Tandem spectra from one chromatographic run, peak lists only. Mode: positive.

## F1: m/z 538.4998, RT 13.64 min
178.876=12.8 | 354.812=13.3 | 421.701=12.6 | 436.835=11.9 | 447.287=11.9 | 451.498=18.8 | 477.996=11.4 | 489.504=18.1 | 493.131=24.9 | 498.493=100.0 | 498.699=12.3 | 507.413=12.1 | 507.501=78.6 | 507.992=20.0

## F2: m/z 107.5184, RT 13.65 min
76.934=6.8 | 77.002=35.6 | 78.000=20.2 | 79.944=8.8 | 82.002=8.3 | 84.959=7.9 | 86.008=96.0 | 87.005=11.0 | 89.964=8.1 | 93.020=20.2 | 95.013=100.0 | 96.011=18.2 | 97.018=16.7 | 97.954=36.7

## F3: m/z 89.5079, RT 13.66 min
78.000=20.3 | 82.997=5.4 | 86.008=5.1 | 87.005=100.0

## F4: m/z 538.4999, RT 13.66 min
146.905=14.7 | 248.786=9.5 | 248.904=9.9 | 250.906=10.1 | 274.801=9.3 | 380.324=9.5 | 411.811=13.7 | 442.484=9.5 | 480.296=9.5 | 485.737=11.1 | 486.465=12.7 | 498.495=92.1 | 507.497=100.0 | 520.688=10.9

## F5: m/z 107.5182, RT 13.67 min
77.004=10.5 | 78.001=8.3 | 86.007=100.0 | 87.005=22.7 | 93.020=6.0 | 95.011=23.9 | 96.011=8.8 | 104.017=4.7

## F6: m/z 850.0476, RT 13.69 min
129.069=4.5 | 227.930=10.1 | 246.920=5.2 | 299.924=6.0 | 319.938=7.2 | 323.785=5.8 | 355.955=4.3 | 563.963=4.8 | 675.971=13.4 | 765.308=7.6 | 796.565=4.7 | 808.003=100.0 | 809.008=27.8 | 850.050=14.6

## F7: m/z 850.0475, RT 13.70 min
155.981=5.6 | 227.933=7.5 | 245.937=16.7 | 247.935=9.5 | 299.924=7.8 | 319.939=5.4 | 359.947=5.8 | 471.954=5.8 | 675.973=8.0 | 808.001=100.0 | 809.003=12.1 | 810.018=11.1 | 843.130=5.7 | 850.045=21.5

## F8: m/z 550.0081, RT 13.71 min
95.010=5.8 | 113.966=9.1 | 115.961=46.1 | 117.962=6.3 | 133.972=15.0 | 227.928=4.4 | 229.918=8.3 | 321.927=7.3 | 470.987=6.9 | 526.991=100.0 | 527.492=24.5 | 527.992=13.5 | 536.996=7.3 | 545.954=4.8

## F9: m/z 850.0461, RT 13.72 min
152.934=4.4 | 299.927=4.8 | 317.953=5.3 | 359.947=7.7 | 543.959=4.6 | 556.316=4.3 | 675.983=8.6 | 693.978=5.8 | 695.982=4.8 | 697.395=4.6 | 721.977=4.4 | 807.998=100.0 | 808.998=12.5 | 850.042=17.7

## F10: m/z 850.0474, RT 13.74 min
227.926=4.1 | 238.958=5.5 | 324.930=5.0 | 330.948=4.3 | 451.951=4.3 | 453.682=4.3 | 675.979=10.4 | 693.990=4.9 | 751.094=4.2 | 774.411=4.5 | 807.998=100.0 | 809.010=21.2 | 810.003=5.1 | 850.058=18.1

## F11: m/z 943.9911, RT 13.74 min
112.900=8.5 | 208.978=7.2 | 233.064=6.9 | 248.917=10.5 | 250.898=6.7 | 266.908=11.0 | 296.065=9.1 | 365.999=6.5 | 647.413=7.0 | 740.612=6.9 | 760.407=7.8 | 816.072=7.3 | 921.992=14.8 | 943.991=100.0

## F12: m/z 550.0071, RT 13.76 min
115.961=36.7 | 133.971=24.5 | 247.932=5.7 | 470.984=14.3 | 519.002=4.0 | 525.994=15.4 | 526.993=100.0 | 527.492=30.3 | 527.994=19.2 | 528.492=7.6 | 536.995=18.1 | 537.992=4.4 | 538.506=5.6 | 539.001=4.8

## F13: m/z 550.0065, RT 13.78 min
95.012=10.4 | 113.964=7.7 | 115.961=66.7 | 133.972=23.0 | 151.982=5.8 | 470.982=9.2 | 519.504=6.0 | 525.995=7.4 | 526.499=5.9 | 526.936=7.0 | 526.993=100.0 | 527.495=39.4 | 527.995=28.4 | 537.003=12.7

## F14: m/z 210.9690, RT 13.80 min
84.959=48.9 | 90.905=20.5 | 125.990=28.8 | 144.002=21.6 | 146.999=22.7 | 150.938=100.0 | 159.080=16.6 | 167.017=29.1 | 167.955=28.8 | 168.948=38.1 | 169.986=25.5 | 170.025=16.6 | 176.987=17.6 | 206.035=22.3

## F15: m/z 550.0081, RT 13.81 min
113.963=7.3 | 115.960=59.6 | 133.971=30.1 | 184.948=7.2 | 229.920=7.4 | 250.911=13.5 | 320.915=7.8 | 470.984=17.8 | 525.991=9.5 | 526.991=100.0 | 527.497=38.7 | 527.990=10.7 | 536.999=8.2 | 537.496=9.5

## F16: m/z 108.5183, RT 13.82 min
78.000=20.1 | 86.007=8.2 | 87.005=100.0 | 95.013=7.6 | 96.010=68.3 | 105.016=6.4

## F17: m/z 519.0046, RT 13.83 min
230.901=17.9 | 241.878=16.3 | 245.825=19.0 | 343.781=17.9 | 364.952=19.4 | 428.811=19.0 | 442.486=20.6 | 443.258=20.2 | 457.399=17.5 | 470.723=18.7 | 489.499=20.2 | 498.495=100.0 | 498.987=17.9 | 507.497=80.2

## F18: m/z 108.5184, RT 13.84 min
77.999=20.3 | 82.998=6.8 | 86.008=12.7 | 87.005=100.0 | 95.013=6.2 | 96.010=60.3 | 99.949=4.1 | 105.014=5.9

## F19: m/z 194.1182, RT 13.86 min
114.953=19.8 | 146.972=16.7 | 148.992=24.6 | 154.972=27.4 | 164.989=100.0 | 168.953=25.8 | 168.991=15.9 | 169.943=25.8 | 170.946=25.8 | 172.945=19.8 | 174.050=17.5 | 174.970=17.1 | 177.023=25.4 | 194.116=68.7

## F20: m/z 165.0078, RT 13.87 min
84.960=100.0 | 102.970=8.8 | 117.933=4.7 | 125.989=28.0 | 137.136=10.0 | 142.958=6.5 | 143.153=9.5 | 144.002=9.7 | 145.989=8.3 | 148.040=8.5 | 159.972=5.0 | 162.007=12.5

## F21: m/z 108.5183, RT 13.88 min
78.000=23.2 | 82.998=7.2 | 86.007=10.6 | 87.005=100.0 | 95.012=6.7 | 96.010=60.1 | 105.016=6.7

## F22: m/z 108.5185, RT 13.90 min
78.000=17.8 | 86.007=8.5 | 87.005=100.0 | 96.010=51.6 | 98.017=4.3 | 105.015=7.3

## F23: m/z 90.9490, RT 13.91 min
79.004=29.5 | 79.024=21.1 | 87.003=54.8 | 88.006=83.7 | 88.025=100.0 | 89.004=22.9 | 90.951=30.1

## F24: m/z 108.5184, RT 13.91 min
78.000=25.7 | 82.998=8.5 | 86.008=9.8 | 87.005=100.0 | 95.012=13.6 | 96.010=60.5 | 105.015=8.0

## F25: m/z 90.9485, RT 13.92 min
77.999=22.9 | 79.019=15.8 | 82.999=9.4 | 83.999=11.1 | 86.019=14.8 | 87.005=100.0 | 87.055=6.0 | 88.005=30.0 | 88.024=23.1 | 89.002=9.6

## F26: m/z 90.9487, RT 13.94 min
77.997=16.2 | 87.005=100.0 | 88.005=13.6 | 88.023=18.8

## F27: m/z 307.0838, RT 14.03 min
84.046=42.3 | 130.049=100.0 | 177.031=20.7 | 178.036=20.7 | 208.982=18.0 | 217.864=48.2 | 234.046=25.7 | 235.870=33.3 | 241.897=19.8 | 253.876=23.9 | 280.981=18.0 | 290.890=18.0 | 294.914=17.6 | 298.071=18.5

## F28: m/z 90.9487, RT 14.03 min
78.003=18.9 | 79.019=79.1 | 87.005=100.0 | 88.024=53.2

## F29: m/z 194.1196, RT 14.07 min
100.991=39.6 | 107.965=25.1 | 116.965=53.6 | 140.957=26.3 | 147.029=22.9 | 148.987=35.7 | 151.915=24.6 | 152.964=23.5 | 164.987=100.0 | 169.958=31.3 | 170.915=29.6 | 172.985=27.4 | 182.961=24.6 | 194.120=66.4

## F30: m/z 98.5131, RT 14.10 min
77.999=22.0 | 83.000=7.4 | 87.005=100.0 | 87.058=4.7 | 88.004=9.4 | 96.010=69.7

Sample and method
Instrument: maXis 4G
Run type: blank
Project: Nobel twin study blood plasma
Accession: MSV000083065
